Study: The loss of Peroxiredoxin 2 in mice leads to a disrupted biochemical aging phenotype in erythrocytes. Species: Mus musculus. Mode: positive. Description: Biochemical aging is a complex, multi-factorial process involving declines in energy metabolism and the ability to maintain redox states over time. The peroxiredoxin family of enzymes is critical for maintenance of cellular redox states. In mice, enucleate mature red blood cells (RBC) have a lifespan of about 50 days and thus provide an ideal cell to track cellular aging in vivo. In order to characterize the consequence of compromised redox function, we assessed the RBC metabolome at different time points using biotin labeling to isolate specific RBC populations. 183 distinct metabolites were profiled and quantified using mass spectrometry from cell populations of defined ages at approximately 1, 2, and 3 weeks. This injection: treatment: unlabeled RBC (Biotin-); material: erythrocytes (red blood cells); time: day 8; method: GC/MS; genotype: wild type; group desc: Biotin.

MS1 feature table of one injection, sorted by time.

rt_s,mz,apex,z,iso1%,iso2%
772,93.0,8.0e4,-,-,-
772,131.0,7.2e4,-,-,-
773,91.1,6.6e4,-,-,-
773,221.1,1.0e5,-,-,-
773,149.1,7.0e4,-,-,-
774,205.7,7.1e4,-,-,-
774,341.1,6.2e4,-,-,-
774,133.0,1.1e5,-,-,-
774,209.0,8.6e4,-,-,-
774,77.1,8.5e4,-,-,-
775,96.1,6.9e4,-,-,-
775,118.8,6.7e4,-,-,-
776,129.1,7.0e4,-,-,-
777,206.2,9.1e4,-,-,-
778,204.3,6.5e4,-,-,-
778,221.2,6.7e4,-,-,-
778,283.1,6.6e4,-,-,-
778,146.2,8.3e4,-,-,-
778,95.2,9.2e4,-,-,-
778,68.8,6.5e4,-,-,-
779,133.1,9.0e4,-,-,-
779,72.3,1.3e5,-,-,-
780,129.1,7.7e4,-,-,-
780,55.2,6.8e4,-,-,-
780,205.9,6.3e4,-,-,-
781,282.1,7.4e4,-,-,-
781,206.3,1.2e5,-,-,-
782,133.2,8.0e4,-,-,-
782,221.2,6.8e4,-,-,-
782,354.2,6.4e4,-,-,-
783,72.3,1.0e5,-,-,-
784,119.1,1.6e5,-,-,-
784,329.3,1.5e5,-,-,-
784,117.1,1.2e5,-,-,-
784,77.0,1.2e5,-,-,-
784,83.4,9.9e4,-,-,-
784,106.0,8.0e4,-,-,-
784,118.0,6.9e4,-,-,-
784,331.4,3.0e5,1,8,-
784,104.1,2.9e5,-,-,-
784,56.1,2.2e5,-,-,-
784,69.2,1.7e5,-,-,-
784,132.3,1.5e5,-,-,-
784,78.0,1.4e5,-,-,-
784,85.2,1.4e5,-,-,-
784,134.1,1.4e5,-,-,-
784,65.1,1.0e5,-,-,-
784,148.1,9.6e4,-,-,-
784,83.1,8.9e4,-,-,-
784,77.4,8.9e4,-,-,-
784,97.2,8.7e4,-,-,-
784,79.2,8.3e4,-,-,-
784,131.2,7.8e4,-,-,-
784,70.1,7.7e4,-,-,-
784,80.2,6.7e4,-,-,-
784,67.1,6.6e4,-,-,-
784,68.2,6.5e4,-,-,-
784,120.0,6.4e4,-,-,-
784,103.1,9.7e4,-,-,-
784,116.8,8.6e4,-,-,-
785,190.6,7.2e4,-,-,-
785,221.1,7.2e4,-,-,-
785,355.2,6.9e4,-,-,-
785,205.4,1.1e5,-,-,-
785,192.9,7.7e4,-,-,-
786,193.2,8.0e4,-,-,-
786,374.3,7.5e4,1,28,-
786,135.2,7.0e4,-,-,-
786,134.4,6.2e4,-,-,-
786,301.3,7.7e4,-,-,-
786,59.0,7.3e4,-,-,-
786,283.2,6.6e4,-,-,-
787,149.1,2.9e5,1,10,-
787,57.2,1.1e5,-,-,-
787,156.0,7.8e4,-,-,-
787,71.1,6.3e4,-,-,-
787,74.6,2.2e5,-,-,-
788,206.5,2.0e5,-,-,-
788,146.6,1.5e5,-,-,-
790,282.2,9.6e4,-,-,-
790,67.1,7.9e4,-,-,-
790,91.1,1.2e5,-,-,-
790,54.9,1.1e5,-,-,-
790,93.1,1.1e5,-,-,-
790,117.1,7.8e4,-,-,-
790,131.0,6.7e4,-,-,-
790,119.0,6.2e4,-,-,-
790,77.0,1.4e5,-,-,-
790,94.8,6.4e4,-,-,-
791,148.1,1.2e5,-,-,-
791,221.1,7.2e4,-,-,-
791,129.2,1.4e5,-,-,-
791,72.2,1.1e5,-,-,-
791,79.1,1.3e5,-,-,-
791,133.0,9.7e4,-,-,-
791,280.5,6.4e4,-,-,-
792,80.1,8.6e4,-,-,-
792,300.2,6.3e4,-,-,-
792,68.3,6.3e4,-,-,-
792,205.4,7.8e4,-,-,-
